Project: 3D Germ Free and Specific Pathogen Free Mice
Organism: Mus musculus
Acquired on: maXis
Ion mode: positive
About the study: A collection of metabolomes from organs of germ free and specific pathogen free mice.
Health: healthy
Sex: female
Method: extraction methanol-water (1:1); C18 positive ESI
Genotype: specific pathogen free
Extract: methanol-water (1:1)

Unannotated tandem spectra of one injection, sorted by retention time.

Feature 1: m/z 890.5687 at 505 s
<mass_to_charge>876.5331 873.5577 836.5443 630.5551 538.4001 537.3878 416.2544 378.3342 377.3023 203.0931 185.0758 184.0727 149.0824 67.9342</mass_to_charge>
<RelativeIntensity>10 12 11 11 15 17 11 22 13 10 18 100 11 13</RelativeIntensity>

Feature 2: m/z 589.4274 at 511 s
<mass_to_charge>589.4274 587.3710 505.2976 382.2341 353.2538 312.1514 311.1548 289.1786 277.1107 261.1107 235.0967 227.1219 203.0986 142.9454</mass_to_charge>
<RelativeIntensity>100 15 16 16 14 22 14 16 13 15 17 20 13 16</RelativeIntensity>

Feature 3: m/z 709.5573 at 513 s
<mass_to_charge>380.2859 379.2791 376.7790 354.2631 353.2631 351.2443 350.2346 350.2034 349.2787 349.2072 333.2354 243.0318 186.0853 174.0915</mass_to_charge>
<RelativeIntensity>12 59 8 12 100 15 9 10 8 12 11 8 9 8</RelativeIntensity>

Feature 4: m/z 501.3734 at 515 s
<mass_to_charge>501.3793 482.3459 458.3816 441.0815 418.3737 389.2379 345.1732 321.2141 311.0109 235.1332 219.2258 184.0715 181.0885 145.1450</mass_to_charge>
<RelativeIntensity>100 9 10 8 8 10 8 10 10 8 10 10 9 7</RelativeIntensity>

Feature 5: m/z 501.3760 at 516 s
<mass_to_charge>501.3763 499.3354 484.3791 437.6947 343.1862 339.2974 304.1471 233.0078 230.1551 196.9477 194.9997 190.0105 141.9799 107.1015</mass_to_charge>
<RelativeIntensity>100 12 9 9 9 8 9 10 9 9 9 10 9 10</RelativeIntensity>

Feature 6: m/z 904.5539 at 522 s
<mass_to_charge>904.5549 901.6227 901.5093 553.2510 506.3587 500.9816 379.2701 356.0908 308.1955 304.2057 185.0775 184.0732 162.9869 138.0984</mass_to_charge>
<RelativeIntensity>29 14 13 17 16 12 14 12 12 12 17 100 12 13</RelativeIntensity>

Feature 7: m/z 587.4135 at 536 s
<mass_to_charge>587.4108 529.0380 421.1266 379.2586 287.1974 220.0712 206.9152 184.0672 179.0025 177.0795 147.9121 140.0674 135.0503 85.1030</mass_to_charge>
<RelativeIntensity>100 11 11 10 17 12 11 20 13 14 11 11 10 13</RelativeIntensity>

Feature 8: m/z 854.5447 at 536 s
<mass_to_charge>854.5503 852.4752 851.5664 851.5199 793.4591 620.3033 553.3940 242.9361 185.0772 184.0729 183.9755 113.1017 104.1066 86.0921</mass_to_charge>
<RelativeIntensity>19 9 13 16 9 8 7 8 8 100 8 10 7 9</RelativeIntensity>

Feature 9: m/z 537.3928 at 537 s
<mass_to_charge>537.3927 493.2687 460.2728 455.8141 284.9950 283.2656 282.2781 264.2645 240.0877 234.0399 224.1803 221.0690 176.8441 133.0685</mass_to_charge>
<RelativeIntensity>100 19 15 18 16 17 16 15 15 15 17 17 16 15</RelativeIntensity>

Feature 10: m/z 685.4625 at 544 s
<mass_to_charge>685.4608 683.4574 559.3391 401.2632 397.1881 377.2368 357.2012 317.2115 312.3687 285.2836 275.0888 184.0796 150.9715 83.0832</mass_to_charge>
<RelativeIntensity>100 24 15 14 13 13 14 18 15 15 14 23 14 14</RelativeIntensity>

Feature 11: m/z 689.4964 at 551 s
<mass_to_charge>689.4951 687.5157 687.4744 686.4632 685.4632 599.5243 522.3347 351.2573 351.1716 349.2037 336.2321 316.9784 267.1036 241.1460</mass_to_charge>
<RelativeIntensity>100 13 16 10 18 9 10 10 11 9 10 9 9 9</RelativeIntensity>

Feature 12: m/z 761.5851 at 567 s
<mass_to_charge>758.5665 554.3531 423.2302 422.2166 367.2574 362.1704 317.1335 298.2745 263.2284 204.0656 185.0754 184.0716 134.0289 104.1046</mass_to_charge>
<RelativeIntensity>4 4 4 5 4 5 6 4 4 4 13 100 4 5</RelativeIntensity>

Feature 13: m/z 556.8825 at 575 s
<mass_to_charge>554.3135 554.2546 500.2601 489.0570 388.1676 382.7817 365.1764 355.2728 283.9322 206.1381 185.8867 133.0823 117.0874 109.0666</mass_to_charge>
<RelativeIntensity>82 89 85 80 77 73 96 75 77 86 82 100 80 90</RelativeIntensity>

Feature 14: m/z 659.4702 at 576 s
<mass_to_charge>659.4663 622.0367 593.1777 520.9755 495.2907 495.2642 439.2100 413.1686 323.0939 289.1747 255.1570 224.0968 184.0751 157.0846</mass_to_charge>
<RelativeIntensity>100 14 12 12 16 29 13 12 13 12 12 14 12 12</RelativeIntensity>

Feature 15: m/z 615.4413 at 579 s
<mass_to_charge>615.4419 613.4358 582.3591 518.8911 467.0274 387.2128 383.3316 363.6701 256.8176 210.0812 203.1268 169.1215 111.0751 87.0468</mass_to_charge>
<RelativeIntensity>100 14 14 13 13 16 16 15 13 16 15 13 13 19</RelativeIntensity>

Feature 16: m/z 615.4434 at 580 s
<mass_to_charge>615.4425 583.8999 583.2516 554.3391 434.2859 324.2673 312.2986 311.3123 289.0093 275.0823 227.1294 221.1164 144.0859 109.1020</mass_to_charge>
<RelativeIntensity>100 14 14 15 13 15 16 15 14 14 17 13 14 15</RelativeIntensity>

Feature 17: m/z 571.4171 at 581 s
<mass_to_charge>571.4160 568.3598 471.3893 415.2647 399.2312 379.2896 284.1266 242.2867 201.0864 201.0103 183.9620 166.0950 162.1047 147.1154</mass_to_charge>
<RelativeIntensity>100 9 9 8 9 9 9 9 8 8 9 11 9 9</RelativeIntensity>

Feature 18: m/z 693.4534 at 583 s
<mass_to_charge>693.4506 691.5056 691.4459 649.1736 542.9546 508.3132 505.3521 463.2202 438.2206 437.2132 383.3393 337.8846 211.0964 137.1350</mass_to_charge>
<RelativeIntensity>100 20 15 6 7 7 9 7 6 11 8 6 9 6</RelativeIntensity>

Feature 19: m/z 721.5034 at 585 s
<mass_to_charge>719.5215 685.4390 664.4577 663.4474 607.3925 551.3238 496.2675 495.3427 495.2637 374.7897 315.9493 203.1243 184.0730 132.1006</mass_to_charge>
<RelativeIntensity>24 100 31 40 36 24 22 18 22 19 18 18 27 19</RelativeIntensity>

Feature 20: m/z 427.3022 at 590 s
<mass_to_charge>427.3042 425.3287 384.2726 367.1619 361.2136 325.3347 324.1812 234.0733 223.1991 213.1056 165.0844 150.1373 126.9670 119.0834</mass_to_charge>
<RelativeIntensity>100 14 13 11 10 13 11 14 10 11 14 16 12 12</RelativeIntensity>

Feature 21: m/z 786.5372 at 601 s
<mass_to_charge>786.5432 662.2731 547.2773 471.1534 449.3329 335.8826 227.1344 187.1279 185.0763 184.0723 125.0852 124.0860 123.0903 86.0982</mass_to_charge>
<RelativeIntensity>21 9 9 9 10 9 8 9 12 100 18 38 12 11</RelativeIntensity>

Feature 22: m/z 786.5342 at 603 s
<mass_to_charge>786.5395 607.3778 457.9778 357.1681 308.8099 303.1629 245.1475 233.1676 217.0856 184.0728 170.9335 157.1024 124.0854 117.0875</mass_to_charge>
<RelativeIntensity>48 19 13 14 14 16 12 13 12 100 14 24 72 12</RelativeIntensity>

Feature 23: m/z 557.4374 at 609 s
<mass_to_charge>557.4450 554.8736 481.2337 473.2563 425.2698 357.1382 316.9853 287.8113 266.1037 241.0347 223.0987 192.1812 135.0020 123.0799</mass_to_charge>
<RelativeIntensity>100 9 10 11 11 9 10 9 9 11 11 9 13 10</RelativeIntensity>

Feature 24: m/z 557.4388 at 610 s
<mass_to_charge>557.4343 554.3681 549.3294 502.3665 485.9682 453.8100 371.1541 290.9495 286.8140 284.8044 284.1271 255.2530 242.8498 119.0837</mass_to_charge>
<RelativeIntensity>100 11 11 13 11 13 17 11 15 11 15 12 11 14</RelativeIntensity>

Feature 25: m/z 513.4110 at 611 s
<mass_to_charge>513.4109 455.3527 448.2248 426.8168 424.7863 366.8010 343.2250 341.1598 312.7771 274.2691 242.2832 231.0999 215.1656 187.0027</mass_to_charge>
<RelativeIntensity>100 13 9 9 10 9 10 10 10 9 10 11 13 10</RelativeIntensity>

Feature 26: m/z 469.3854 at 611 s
<mass_to_charge>469.3857 466.4269 429.3339 308.0560 301.0002 287.0363 275.1026 244.9298 239.1251 199.0061 190.8992 137.1353 135.0020 123.1174</mass_to_charge>
<RelativeIntensity>100 11 10 17 20 11 12 11 13 13 14 15 11 10</RelativeIntensity>

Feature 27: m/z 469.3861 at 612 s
<mass_to_charge>469.3868 416.2296 406.9700 371.4446 359.0110 336.1222 265.1347 254.2057 217.1234 202.0319 184.8846 154.0829 139.1139 124.0830</mass_to_charge>
<RelativeIntensity>100 9 9 12 13 12 9 13 11 9 10 11 11 10</RelativeIntensity>

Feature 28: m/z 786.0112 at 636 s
<mass_to_charge>786.0162 515.3470 410.0958 345.7428 326.7671 287.1956 258.1606 229.1400 215.1828 203.1345 200.1194 181.9472 157.1222 72.9232</mass_to_charge>
<RelativeIntensity>100 18 17 19 18 24 19 22 18 18 43 19 24 27</RelativeIntensity>

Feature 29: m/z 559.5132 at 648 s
<mass_to_charge>559.5140 557.4312 500.3341 495.3885 469.8308 403.2275 397.3018 284.8431 282.8169 219.9230 146.9076 134.0721 101.0700 90.9925</mass_to_charge>
<RelativeIntensity>100 6 4 4 4 4 4 4 3 3 3 3 4 6</RelativeIntensity>

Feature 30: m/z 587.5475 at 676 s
<mass_to_charge>587.5414 585.4999 575.1326 477.0814 301.2202 271.0254 237.1153 216.9240 193.1658 189.1340 186.1279 179.1168 158.9839 117.0902</mass_to_charge>
<RelativeIntensity>100 12 11 17 12 10 12 14 11 11 11 10 13 14</RelativeIntensity>

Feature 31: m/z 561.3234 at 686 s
<mass_to_charge>561.3235 559.5189 559.3813 559.2460 513.3889 432.2238 425.2554 327.3412 282.2757 265.0625 213.1079 191.9047 155.1073 116.0804</mass_to_charge>
<RelativeIntensity>90 100 55 12 13 15 12 14 14 13 13 14 14 11</RelativeIntensity>

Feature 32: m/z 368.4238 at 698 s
<mass_to_charge>368.4223 325.3265 324.3207 296.8102 295.8212 256.1679 254.7985 243.1344 184.9744 184.1723 183.1825 121.1291 102.0901 96.0833</mass_to_charge>
<RelativeIntensity>100 7 29 8 7 9 7 7 7 8 7 8 8 7</RelativeIntensity>

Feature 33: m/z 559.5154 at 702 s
<mass_to_charge>559.5187 557.4653 557.3676 524.8089 494.2150 441.2950 438.3142 410.2173 392.3153 371.1617 234.1986 226.9590 154.0972 96.9251</mass_to_charge>
<RelativeIntensity>100 23 18 21 17 17 16 16 18 19 18 27 20 26</RelativeIntensity>

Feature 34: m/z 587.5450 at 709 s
<mass_to_charge>587.5442 565.7984 399.2389 375.1158 345.1506 324.0380 322.0551 287.1467 247.0555 135.0040 132.9837 130.1517 91.0496 90.9738</mass_to_charge>
<RelativeIntensity>100 15 11 13 12 13 12 11 17 14 13 11 12 13</RelativeIntensity>

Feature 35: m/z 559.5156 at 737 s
<mass_to_charge>559.5189 557.4417 557.3508 515.3069 514.3652 503.3581 248.0777 226.9512 207.1176 165.9203 135.0083 123.9409 82.9507 80.9443</mass_to_charge>
<RelativeIntensity>100 18 12 11 11 12 11 18 12 11 15 13 12 12</RelativeIntensity>

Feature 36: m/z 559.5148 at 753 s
<mass_to_charge>559.5127 513.3217 284.2734 252.8661 251.0235 242.8469 238.9091 226.1158 197.0333 186.9014 184.8911 177.0078 158.9650 130.1561</mass_to_charge>
<RelativeIntensity>100 16 15 16 18 20 16 16 19 17 18 18 17 15</RelativeIntensity>

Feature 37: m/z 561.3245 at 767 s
<mass_to_charge>559.5132 559.3826 527.8486 515.3024 458.2994 457.2638 369.0033 357.1480 329.1891 277.1396 247.0894 160.0305 158.9711 155.0728</mass_to_charge>
<RelativeIntensity>100 65 12 13 13 15 17 16 12 13 13 12 21 12</RelativeIntensity>

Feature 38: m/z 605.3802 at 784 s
<mass_to_charge>603.4034 603.2607 602.5685 602.5331 539.4053 538.3934 537.3925 536.2350 467.4217 422.7549 416.3623 296.2038 269.1890 123.0442</mass_to_charge>
<RelativeIntensity>58 21 12 10 20 51 100 12 14 12 15 14 14 13</RelativeIntensity>

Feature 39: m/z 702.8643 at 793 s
<mass_to_charge>640.8247 537.4052 430.9142 362.9304 294.9393 290.9461 232.9059 228.9530 226.9511 222.9562 217.8948 216.9208 158.9926 158.9640</mass_to_charge>
<RelativeIntensity>8 11 16 21 18 7 9 9 100 8 9 7 7 31</RelativeIntensity>

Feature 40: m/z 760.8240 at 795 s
<mass_to_charge>758.5688 626.9058 537.3919 387.2755 362.9211 352.8886 247.1150 226.9840 226.9519 216.9225 185.0793 184.0736 160.8392 158.9624</mass_to_charge>
<RelativeIntensity>24 18 19 16 28 24 34 18 50 19 27 100 18 22</RelativeIntensity>
